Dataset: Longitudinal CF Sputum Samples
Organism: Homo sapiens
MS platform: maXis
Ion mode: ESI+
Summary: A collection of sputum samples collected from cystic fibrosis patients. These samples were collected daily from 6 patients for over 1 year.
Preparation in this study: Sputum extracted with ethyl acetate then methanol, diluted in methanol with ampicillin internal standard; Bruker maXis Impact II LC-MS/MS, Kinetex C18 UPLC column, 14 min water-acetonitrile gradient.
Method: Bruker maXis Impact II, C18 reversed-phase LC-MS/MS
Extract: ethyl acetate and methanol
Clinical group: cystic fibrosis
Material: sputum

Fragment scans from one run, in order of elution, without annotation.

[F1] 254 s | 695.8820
129.105 [202]
166.088 [241]
240.099 [406]
258.110 [779]
259.116 [151]
265.154 [375]
329.181 [288]
357.177 [1000]
393.250 [525]
428.212 [993]
429.218 [180]
527.283 [362]
563.804 [275]
613.342 [171]

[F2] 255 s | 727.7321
187.146 [1000]
188.148 [145]
193.168 [94]
215.140 [786]
263.141 [130]
317.181 [152]
330.164 [123]
589.806 [101]
651.656 [158]
694.397 [95]
721.395 [112]
721.738 [97]
725.303 [94]
727.723 [367]

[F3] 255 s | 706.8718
129.105 [326]
240.104 [139]
258.108 [440]
259.109 [229]
265.156 [301]
357.176 [638]
393.240 [234]
428.213 [547]
527.278 [301]
563.806 [244]
564.305 [227]
613.330 [207]
613.843 [193]
706.877 [1000]

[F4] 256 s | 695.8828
120.082 [167]
129.107 [176]
166.084 [217]
240.097 [321]
258.107 [720]
259.109 [140]
265.154 [350]
357.178 [1000]
358.177 [277]
393.248 [375]
428.214 [881]
506.324 [220]
527.276 [225]
563.808 [160]

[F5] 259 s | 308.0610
115.054 [17]
160.976 [14]
202.078 [95]
203.085 [269]
204.092 [19]
220.092 [13]
233.057 [12]
237.046 [21]
238.054 [1000]
238.151 [13]
239.059 [194]
240.052 [213]
241.055 [40]
273.019 [46]

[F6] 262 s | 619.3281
120.082 [901]
141.107 [621]
159.114 [630]
187.134 [670]
215.138 [1000]
230.157 [808]
246.121 [641]
302.151 [901]
474.266 [611]
558.033 [680]
588.081 [709]
605.956 [616]
613.324 [650]
614.357 [724]

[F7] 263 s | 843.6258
229.162 [130]
327.118 [117]
369.100 [125]
514.260 [113]
582.655 [145]
614.320 [119]
663.140 [117]
739.094 [127]
756.750 [167]
839.361 [199]
840.141 [125]
840.458 [126]
841.441 [172]
843.626 [1000]

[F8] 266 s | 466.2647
120.084 [134]
132.106 [528]
159.093 [1000]
159.116 [429]
187.108 [161]
189.123 [159]
256.146 [185]
257.169 [158]
269.162 [245]
272.174 [403]
286.155 [232]
297.153 [149]
315.166 [185]
373.186 [419]

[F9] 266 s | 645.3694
136.105 [83]
200.146 [75]
229.153 [328]
286.141 [92]
331.839 [100]
452.900 [81]
517.273 [86]
551.317 [87]
567.183 [83]
583.297 [88]
623.762 [80]
642.748 [81]
643.327 [110]
645.370 [1000]

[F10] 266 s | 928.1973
200.145 [266]
215.141 [203]
486.264 [278]
536.751 [198]
626.683 [193]
632.332 [497]
682.135 [190]
682.399 [187]
687.361 [190]
688.332 [293]
782.423 [769]
800.429 [478]
801.437 [291]
928.206 [1000]

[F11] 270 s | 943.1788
201.124 [153]
487.236 [152]
501.307 [148]
582.358 [148]
600.316 [145]
646.308 [144]
713.403 [378]
777.354 [142]
830.223 [144]
919.735 [149]
939.514 [160]
940.009 [134]
941.540 [700]
943.180 [1000]

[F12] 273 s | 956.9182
356.219 [113]
415.218 [144]
523.779 [129]
551.791 [134]
584.795 [120]
632.331 [212]
659.588 [145]
661.852 [139]
779.432 [130]
876.649 [121]
928.470 [135]
938.694 [130]
954.498 [156]
956.920 [1000]

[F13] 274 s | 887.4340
231.060 [105]
388.102 [357]
446.888 [99]
473.186 [194]
501.182 [326]
502.193 [157]
502.317 [99]
572.216 [574]
573.220 [287]
643.254 [1000]
644.257 [191]
756.359 [134]
758.358 [100]
887.426 [103]

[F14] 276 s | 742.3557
120.085 [176]
246.090 [175]
333.122 [293]
480.200 [191]
564.316 [281]
631.853 [190]
648.020 [182]
689.505 [219]
723.141 [200]
723.944 [199]
724.400 [191]
732.137 [175]
733.543 [220]
742.358 [1000]

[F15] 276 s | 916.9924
217.141 [844]
219.172 [785]
243.156 [726]
341.682 [993]
375.143 [726]
605.593 [711]
805.539 [808]
811.409 [748]
832.112 [852]
898.502 [696]
908.891 [785]
914.163 [933]
914.565 [1000]
916.991 [800]

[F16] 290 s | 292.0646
91.058 [29]
103.057 [12]
123.002 [77]
124.005 [25]
128.066 [99]
129.072 [124]
158.978 [1000]
159.980 [86]
160.975 [421]
161.979 [32]
162.026 [18]
205.099 [17]
227.045 [14]
240.071 [28]

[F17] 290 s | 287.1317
135.079 [76]
141.074 [61]
163.049 [64]
165.073 [678]
166.078 [1000]
167.081 [122]
169.068 [48]
184.079 [65]
201.046 [630]
201.102 [67]
202.051 [55]
203.043 [86]
205.102 [53]
241.052 [59]

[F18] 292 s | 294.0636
123.002 [64]
124.011 [18]
124.998 [28]
128.063 [103]
129.073 [95]
130.076 [36]
158.978 [1000]
159.982 [74]
160.976 [816]
161.980 [52]
162.024 [16]
162.973 [77]
204.092 [19]
205.101 [43]

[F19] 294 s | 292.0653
123.002 [83]
124.009 [15]
124.999 [20]
128.064 [98]
129.072 [131]
130.074 [13]
158.978 [1000]
159.981 [78]
160.975 [545]
161.979 [11]
162.023 [13]
204.095 [10]
205.101 [25]
240.069 [15]

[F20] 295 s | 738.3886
88.046 [33]
229.154 [95]
243.167 [34]
275.044 [40]
303.175 [33]
328.055 [38]
480.220 [29]
517.226 [43]
613.812 [41]
653.300 [30]
695.853 [30]
699.786 [30]
735.096 [30]
738.388 [1000]

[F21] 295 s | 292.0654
123.002 [64]
124.008 [21]
125.000 [20]
128.064 [98]
129.072 [164]
130.076 [15]
158.978 [1000]
159.981 [88]
160.975 [565]
162.024 [17]
204.095 [13]
205.100 [36]
225.046 [19]
240.069 [16]

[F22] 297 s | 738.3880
86.102 [106]
118.093 [81]
120.137 [73]
170.142 [72]
180.105 [76]
201.178 [76]
307.109 [74]
563.507 [79]
626.287 [77]
662.353 [113]
714.710 [73]
722.581 [94]
729.393 [97]
738.389 [1000]

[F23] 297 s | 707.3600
120.088 [75]
175.087 [85]
203.144 [109]
214.160 [76]
229.156 [1000]
247.076 [116]
277.031 [85]
300.186 [107]
348.140 [73]
569.032 [89]
588.806 [77]
622.312 [94]
692.257 [81]
697.718 [90]

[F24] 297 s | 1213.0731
129.077 [105]
160.971 [62]
275.039 [1000]
276.042 [134]
277.037 [360]
278.039 [124]
292.063 [91]
294.062 [107]
606.562 [53]
856.431 [52]
861.635 [52]
867.129 [59]
922.001 [173]
1058.730 [79]

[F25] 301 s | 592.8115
86.099 [66]
120.084 [120]
203.101 [105]
275.038 [1000]
276.041 [190]
277.037 [505]
278.041 [126]
279.036 [70]
301.072 [217]
302.086 [60]
385.212 [64]
395.214 [63]
512.759 [75]
558.263 [63]

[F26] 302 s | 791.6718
245.185 [96]
275.053 [95]
277.032 [104]
295.143 [99]
603.526 [109]
604.537 [97]
605.550 [1000]
606.556 [260]
639.457 [104]
702.369 [114]
714.086 [121]
729.436 [98]
753.314 [102]
789.744 [173]

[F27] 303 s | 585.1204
91.058 [31]
129.072 [59]
130.075 [23]
158.977 [404]
159.986 [15]
160.976 [222]
196.991 [18]
275.039 [1000]
276.041 [140]
277.036 [557]
278.040 [77]
279.036 [90]
280.040 [21]
292.063 [16]

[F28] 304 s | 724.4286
132.105 [124]
133.108 [108]
173.128 [332]
174.131 [173]
201.124 [1000]
275.039 [213]
277.036 [397]
279.172 [108]
330.165 [353]
512.319 [126]
614.379 [138]
657.400 [219]
657.721 [99]
679.911 [99]

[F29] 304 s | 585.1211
129.073 [139]
130.077 [89]
141.104 [68]
158.979 [439]
159.980 [93]
160.975 [505]
275.039 [1000]
276.043 [248]
277.035 [741]
278.034 [66]
279.033 [94]
493.651 [54]
511.297 [51]
535.958 [53]

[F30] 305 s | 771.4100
129.104 [81]
244.108 [49]
306.082 [43]
316.121 [37]
436.018 [37]
439.730 [40]
631.568 [41]
669.727 [39]
695.708 [60]
705.903 [49]
712.006 [38]
716.682 [43]
766.797 [42]
771.411 [1000]

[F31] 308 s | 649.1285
129.071 [75]
158.977 [100]
160.976 [118]
275.039 [1000]
276.041 [204]
277.037 [461]
278.038 [161]
279.035 [42]
306.083 [53]
308.085 [70]
408.356 [32]
448.944 [32]
589.954 [33]
628.854 [32]

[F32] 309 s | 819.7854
325.185 [201]
399.189 [192]
557.318 [1000]
558.314 [253]
628.354 [651]
737.886 [402]
752.113 [185]
752.431 [263]
752.770 [436]
756.412 [640]
757.418 [283]
758.415 [171]
794.430 [264]
794.932 [185]

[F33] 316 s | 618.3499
86.101 [1000]
182.082 [510]
215.142 [655]
231.170 [675]
285.096 [500]
306.819 [525]
318.143 [615]
325.195 [475]
433.749 [600]
479.250 [540]
520.342 [545]
538.208 [585]
552.798 [580]
554.310 [485]

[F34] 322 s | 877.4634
201.126 [569]
216.100 [657]
295.164 [1000]
382.193 [632]
495.281 [930]
630.821 [463]
686.867 [400]
721.387 [569]
730.383 [328]
730.887 [552]
777.357 [480]
777.925 [753]
778.427 [923]
793.442 [593]

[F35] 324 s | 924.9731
253.120 [63]
254.119 [64]
277.155 [42]
364.190 [46]
515.238 [38]
777.918 [51]
778.411 [66]
778.924 [42]
868.455 [42]
868.963 [43]
913.497 [52]
922.011 [1000]
923.012 [335]
924.964 [54]

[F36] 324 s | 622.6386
129.067 [530]
143.085 [798]
167.065 [482]
171.078 [699]
182.103 [498]
188.102 [972]
216.099 [557]
216.126 [435]
401.935 [455]
476.220 [474]
549.946 [1000]
550.275 [609]
550.615 [534]
615.969 [984]

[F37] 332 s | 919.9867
201.123 [171]
216.095 [222]
267.133 [1000]
468.247 [278]
580.329 [265]
777.362 [338]
777.919 [255]
778.438 [187]
787.438 [283]
868.466 [194]
868.963 [271]
869.452 [379]
878.501 [205]
919.977 [246]

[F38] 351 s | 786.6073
109.102 [64]
110.074 [55]
123.121 [95]
136.080 [70]
184.073 [426]
186.007 [58]
235.112 [99]
267.267 [55]
603.536 [478]
604.542 [177]
605.553 [1000]
606.553 [106]
686.793 [58]
726.183 [59]

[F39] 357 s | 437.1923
110.072 [44]
120.083 [155]
158.977 [585]
160.971 [63]
190.962 [47]
196.994 [59]
240.073 [64]
275.042 [94]
277.051 [39]
279.010 [36]
303.120 [60]
342.974 [36]
403.141 [37]
437.190 [1000]

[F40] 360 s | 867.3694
119.087 [62]
437.200 [136]
438.187 [65]
453.165 [1000]
453.222 [59]
454.171 [212]
455.163 [129]
455.190 [114]
484.313 [82]
500.228 [55]
532.787 [49]
536.891 [55]
603.539 [52]
605.541 [82]

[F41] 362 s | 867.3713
203.105 [52]
207.993 [49]
234.110 [62]
253.959 [51]
347.197 [47]
349.179 [54]
437.186 [180]
453.166 [1000]
454.168 [272]
455.164 [144]
603.524 [58]
604.537 [114]
605.537 [72]
606.545 [51]

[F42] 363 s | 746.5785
123.122 [75]
179.179 [83]
184.075 [1000]
268.270 [77]
294.150 [92]
308.290 [86]
357.167 [88]
415.209 [72]
437.194 [265]
438.202 [99]
604.540 [101]
605.548 [619]
606.552 [166]
607.563 [101]

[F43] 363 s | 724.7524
199.182 [93]
227.176 [116]
337.272 [178]
361.270 [110]
379.158 [87]
392.286 [106]
435.186 [91]
437.193 [1000]
438.199 [249]
585.529 [102]
586.532 [183]
620.070 [131]
702.383 [126]
721.597 [96]

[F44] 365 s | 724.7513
119.091 [101]
184.077 [179]
189.166 [95]
200.141 [81]
227.175 [277]
311.301 [78]
337.272 [115]
361.268 [176]
383.254 [74]
437.191 [1000]
438.201 [171]
482.323 [169]
583.522 [92]
586.524 [195]

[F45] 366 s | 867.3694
120.082 [13]
129.104 [14]
235.057 [12]
437.192 [32]
453.164 [1000]
454.168 [223]
455.168 [104]
456.157 [19]
560.614 [15]
603.532 [20]
604.538 [14]
605.554 [32]
768.588 [15]
789.922 [13]

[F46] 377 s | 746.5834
95.093 [35]
109.105 [55]
121.104 [87]
129.111 [55]
184.075 [1000]
265.249 [36]
308.294 [79]
323.292 [39]
438.194 [38]
603.541 [37]
605.545 [432]
606.552 [284]
606.615 [34]
607.554 [70]

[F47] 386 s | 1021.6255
104.113 [76]
120.086 [150]
184.079 [287]
185.078 [68]
361.275 [140]
482.235 [72]
485.249 [68]
505.133 [70]
520.337 [1000]
521.342 [212]
524.272 [153]
545.344 [68]
566.311 [127]
852.472 [68]

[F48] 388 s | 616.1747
138.058 [125]
168.067 [50]
184.071 [39]
186.077 [40]
247.248 [36]
256.254 [46]
264.268 [228]
264.975 [36]
266.291 [42]
282.287 [119]
557.161 [206]
558.173 [78]
614.188 [96]
616.172 [1000]

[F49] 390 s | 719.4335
120.084 [103]
143.021 [100]
184.074 [1000]
185.073 [167]
200.103 [215]
268.225 [338]
285.178 [105]
339.259 [193]
356.291 [512]
467.322 [326]
576.496 [96]
577.524 [161]
578.518 [117]
614.385 [100]

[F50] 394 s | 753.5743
216.060 [25]
282.280 [132]
283.284 [22]
307.296 [13]
313.273 [1000]
314.276 [185]
315.278 [26]
339.288 [14]
363.286 [19]
382.269 [34]
383.272 [13]
389.302 [43]
454.291 [56]
495.357 [14]

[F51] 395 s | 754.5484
184.074 [115]
200.145 [87]
260.201 [100]
268.227 [103]
282.277 [194]
313.273 [1000]
314.278 [271]
382.266 [352]
383.271 [111]
389.310 [102]
454.286 [81]
467.357 [83]
495.349 [111]
754.541 [790]

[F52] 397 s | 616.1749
138.057 [165]
186.071 [24]
204.084 [44]
252.266 [43]
264.268 [163]
282.277 [176]
283.281 [33]
339.286 [27]
518.341 [24]
520.510 [34]
557.157 [331]
558.165 [160]
614.170 [65]
616.175 [1000]

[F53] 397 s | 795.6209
184.074 [1000]
185.080 [58]
266.254 [70]
284.193 [63]
353.290 [72]
434.369 [55]
496.336 [296]
497.346 [129]
518.328 [67]
605.549 [89]
606.553 [551]
607.547 [221]
608.556 [183]
653.531 [83]

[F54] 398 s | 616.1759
126.058 [42]
138.058 [66]
168.064 [33]
264.269 [144]
265.273 [43]
282.287 [56]
283.274 [27]
339.292 [120]
340.291 [38]
498.144 [29]
557.162 [274]
558.166 [152]
614.178 [54]
616.176 [1000]

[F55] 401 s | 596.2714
109.104 [71]
111.048 [65]
147.072 [53]
155.013 [199]
169.086 [98]
187.099 [196]
207.067 [54]
245.138 [90]
247.245 [54]
261.039 [79]
282.281 [54]
339.290 [1000]
373.188 [138]
477.235 [49]

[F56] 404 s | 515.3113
86.099 [27]
104.111 [282]
146.983 [86]
184.078 [21]
302.305 [26]
313.272 [57]
314.278 [23]
419.271 [24]
459.247 [1000]
460.259 [50]
478.334 [47]
485.779 [45]
486.775 [24]
515.305 [92]

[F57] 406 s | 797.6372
104.110 [98]
146.980 [59]
184.075 [686]
302.300 [65]
339.291 [72]
478.323 [117]
485.252 [74]
496.338 [1000]
496.425 [58]
497.341 [291]
498.337 [95]
522.360 [79]
544.339 [99]
755.506 [55]

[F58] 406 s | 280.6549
86.103 [334]
104.111 [176]
112.995 [179]
125.001 [426]
136.929 [180]
146.971 [173]
149.015 [327]
154.939 [242]
172.953 [388]
184.074 [1000]
190.961 [402]
216.980 [464]
240.097 [647]
241.099 [186]

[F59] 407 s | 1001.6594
184.075 [452]
185.075 [30]
339.286 [48]
480.309 [22]
481.311 [18]
504.345 [37]
505.357 [24]
522.355 [1000]
523.356 [259]
524.361 [58]
541.336 [13]
544.340 [66]
545.333 [35]
999.837 [14]

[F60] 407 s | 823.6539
86.100 [13]
184.074 [1000]
185.077 [37]
339.283 [17]
486.267 [11]
504.347 [33]
522.355 [636]
523.357 [208]
524.359 [42]
544.332 [42]
545.334 [12]
726.383 [11]

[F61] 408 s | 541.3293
86.100 [35]
109.103 [55]
115.090 [39]
146.983 [327]
184.080 [59]
339.290 [375]
340.293 [54]
361.278 [38]
372.700 [36]
475.220 [66]
485.262 [1000]
486.263 [63]
494.221 [43]
541.322 [64]

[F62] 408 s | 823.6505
157.133 [46]
184.075 [1000]
185.074 [29]
186.105 [24]
215.152 [27]
258.110 [29]
522.355 [398]
523.353 [174]
544.337 [25]
544.357 [29]
545.341 [25]
627.521 [27]
630.353 [26]
709.695 [25]

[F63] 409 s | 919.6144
308.293 [78]
339.288 [427]
340.290 [162]
397.271 [285]
422.304 [221]
440.312 [963]
441.317 [228]
442.312 [66]
462.295 [205]
480.305 [1000]
481.310 [206]
484.263 [49]
485.260 [67]
544.342 [54]

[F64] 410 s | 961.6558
184.075 [85]
339.287 [437]
340.289 [88]
419.256 [36]
462.294 [181]
463.296 [40]
480.306 [1000]
481.309 [183]
482.309 [67]
482.357 [261]
483.363 [81]
522.354 [104]
523.355 [55]
524.267 [64]

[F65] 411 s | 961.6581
104.110 [48]
339.289 [142]
340.290 [40]
419.253 [48]
462.296 [84]
463.295 [18]
480.305 [372]
481.308 [121]
482.309 [32]
482.358 [1000]
483.362 [224]
484.368 [34]
504.344 [21]
522.350 [75]

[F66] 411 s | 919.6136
104.110 [62]
339.288 [406]
340.284 [47]
397.271 [57]
438.298 [233]
439.305 [92]
440.311 [168]
441.315 [42]
462.294 [127]
480.305 [631]
481.314 [183]
482.357 [1000]
483.360 [268]
504.337 [54]

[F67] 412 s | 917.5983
104.110 [55]
339.289 [210]
340.292 [53]
419.254 [30]
420.288 [23]
438.297 [230]
439.297 [64]
462.296 [109]
463.298 [22]
480.306 [483]
481.312 [126]
482.257 [21]
482.359 [1000]
483.360 [180]

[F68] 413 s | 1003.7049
104.112 [82]
184.075 [60]
480.307 [43]
480.346 [99]
482.357 [967]
483.362 [199]
484.369 [51]
522.355 [1000]
523.358 [251]
524.366 [65]
544.337 [51]
625.450 [32]
1001.691 [44]
1003.710 [417]

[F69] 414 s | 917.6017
104.110 [41]
198.049 [28]
240.100 [33]
266.281 [39]
339.289 [121]
340.286 [25]
438.295 [138]
439.297 [30]
480.343 [1000]
481.345 [251]
482.359 [447]
483.355 [82]
502.322 [36]
544.330 [39]

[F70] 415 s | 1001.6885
184.078 [106]
327.340 [84]
339.306 [105]
480.339 [715]
481.348 [235]
482.362 [77]
483.353 [99]
502.289 [118]
504.336 [116]
514.192 [80]
522.354 [1000]
523.357 [241]
544.332 [165]
1001.684 [99]

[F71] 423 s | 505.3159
86.102 [24]
98.987 [12]
104.110 [1000]
105.109 [17]
125.002 [98]
181.029 [69]
184.073 [398]
240.100 [55]
292.302 [16]
365.302 [122]
366.305 [44]
445.274 [14]
447.235 [13]
490.369 [20]

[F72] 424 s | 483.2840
104.110 [332]
127.152 [102]
176.998 [181]
184.074 [222]
310.306 [107]
313.266 [137]
339.287 [410]
340.282 [144]
341.304 [156]
363.285 [110]
425.245 [148]
443.252 [1000]
459.216 [118]
480.342 [189]

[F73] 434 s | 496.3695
104.113 [438]
125.000 [447]
140.074 [117]
173.020 [121]
181.027 [95]
184.074 [1000]
240.095 [113]
322.310 [213]
331.307 [140]
353.305 [997]
354.303 [456]
393.293 [484]
452.375 [202]
494.358 [163]

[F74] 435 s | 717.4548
184.073 [1000]
185.084 [38]
240.228 [61]
268.225 [155]
339.287 [125]
340.290 [80]
382.272 [191]
383.268 [74]
450.339 [78]
467.353 [82]
468.362 [72]
495.353 [52]
577.518 [222]
578.519 [68]

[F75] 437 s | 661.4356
86.101 [178]
87.079 [126]
166.085 [146]
172.070 [209]
200.142 [293]
211.206 [318]
222.128 [130]
240.132 [247]
240.229 [187]
268.229 [1000]
269.233 [165]
279.167 [174]
382.271 [583]
383.272 [122]

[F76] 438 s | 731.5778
184.075 [1000]
268.226 [164]
269.229 [73]
307.298 [93]
308.292 [112]
337.275 [326]
338.275 [79]
339.289 [469]
340.290 [115]
382.266 [126]
495.355 [65]
589.549 [212]
590.566 [116]
591.559 [91]

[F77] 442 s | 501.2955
120.967 [70]
154.128 [23]
164.006 [23]
195.011 [23]
309.003 [27]
341.302 [126]
361.218 [27]
361.264 [32]
443.250 [122]
444.259 [51]
446.275 [25]
461.262 [1000]
462.268 [79]
477.229 [37]

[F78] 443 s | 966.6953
341.307 [76]
359.257 [61]
382.269 [120]
482.322 [266]
483.326 [72]
484.330 [55]
495.347 [111]
524.368 [52]
546.350 [97]
547.348 [104]
608.439 [142]
835.592 [186]
836.603 [85]
966.692 [1000]

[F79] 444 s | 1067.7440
104.122 [106]
184.070 [75]
204.087 [76]
460.306 [71]
495.340 [85]
524.375 [161]
546.355 [636]
547.347 [70]
562.321 [63]
608.429 [54]
609.446 [65]
768.573 [87]
948.671 [69]
1067.745 [1000]

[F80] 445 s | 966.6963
104.108 [97]
325.122 [87]
341.305 [212]
467.354 [126]
482.327 [288]
483.331 [95]
524.394 [110]
546.344 [113]
547.346 [91]
548.368 [109]
609.434 [86]
835.615 [106]
836.604 [159]
966.692 [1000]

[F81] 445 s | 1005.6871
264.273 [76]
274.089 [87]
339.296 [114]
341.313 [116]
366.144 [76]
374.181 [87]
482.319 [448]
483.330 [163]
524.369 [1000]
525.378 [201]
526.380 [90]
546.359 [181]
584.746 [79]
626.373 [95]

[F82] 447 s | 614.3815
126.059 [196]
138.057 [874]
144.067 [223]
168.068 [953]
186.077 [366]
204.088 [712]
252.268 [114]
261.036 [211]
264.267 [1000]
265.279 [106]
366.143 [378]
502.499 [208]
520.507 [575]
521.512 [201]

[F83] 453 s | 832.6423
104.110 [61]
184.075 [54]
473.299 [256]
474.303 [52]
475.297 [10]
532.372 [1000]
532.459 [12]
533.377 [299]
534.378 [60]

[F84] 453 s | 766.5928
155.013 [14]
184.075 [36]
294.315 [161]
295.317 [35]
312.328 [104]
392.291 [26]
423.287 [23]
448.316 [130]
449.321 [38]
466.328 [1000]
467.332 [221]
468.338 [28]
627.527 [16]

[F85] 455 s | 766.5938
184.074 [168]
185.077 [48]
198.052 [62]
294.313 [253]
312.324 [155]
313.327 [47]
392.288 [44]
423.282 [55]
448.314 [198]
449.319 [75]
466.327 [1000]
467.331 [341]
627.536 [70]
709.520 [36]

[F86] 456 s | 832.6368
184.073 [1000]
361.274 [117]
471.284 [165]
472.290 [63]
473.302 [198]
530.349 [287]
531.359 [162]
532.371 [844]
533.374 [339]
649.525 [57]
828.674 [104]
829.696 [76]
830.692 [79]
832.630 [81]

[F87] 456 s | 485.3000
176.992 [182]
195.007 [79]
210.063 [65]
282.157 [81]
294.318 [102]
313.322 [65]
341.307 [217]
342.312 [125]
415.324 [63]
427.271 [115]
445.267 [1000]
456.156 [83]
461.244 [72]
479.247 [75]

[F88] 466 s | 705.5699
184.074 [1000]
185.079 [125]
279.272 [29]
282.279 [23]
313.279 [35]
338.277 [33]
339.290 [114]
340.288 [35]
364.257 [33]
520.265 [22]
563.535 [83]
564.531 [35]
564.549 [36]
606.562 [25]

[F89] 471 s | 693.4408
86.102 [103]
120.083 [57]
184.074 [1000]
185.078 [110]
219.135 [112]
220.136 [63]
347.236 [60]
382.266 [259]
383.272 [53]
467.355 [88]
495.355 [200]
496.364 [76]
690.571 [150]
691.560 [54]

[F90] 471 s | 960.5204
120.085 [162]
237.124 [1000]
238.127 [131]
384.189 [151]
413.294 [100]
447.197 [167]
683.318 [133]
770.568 [99]
782.390 [159]
891.031 [108]
899.117 [96]
930.831 [129]
931.180 [145]
956.032 [158]

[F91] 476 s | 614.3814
138.057 [778]
139.059 [148]
144.067 [119]
168.065 [652]
186.077 [408]
204.087 [524]
264.266 [1000]
265.272 [179]
366.141 [361]
490.492 [105]
502.498 [162]
503.500 [154]
520.508 [576]
521.504 [200]
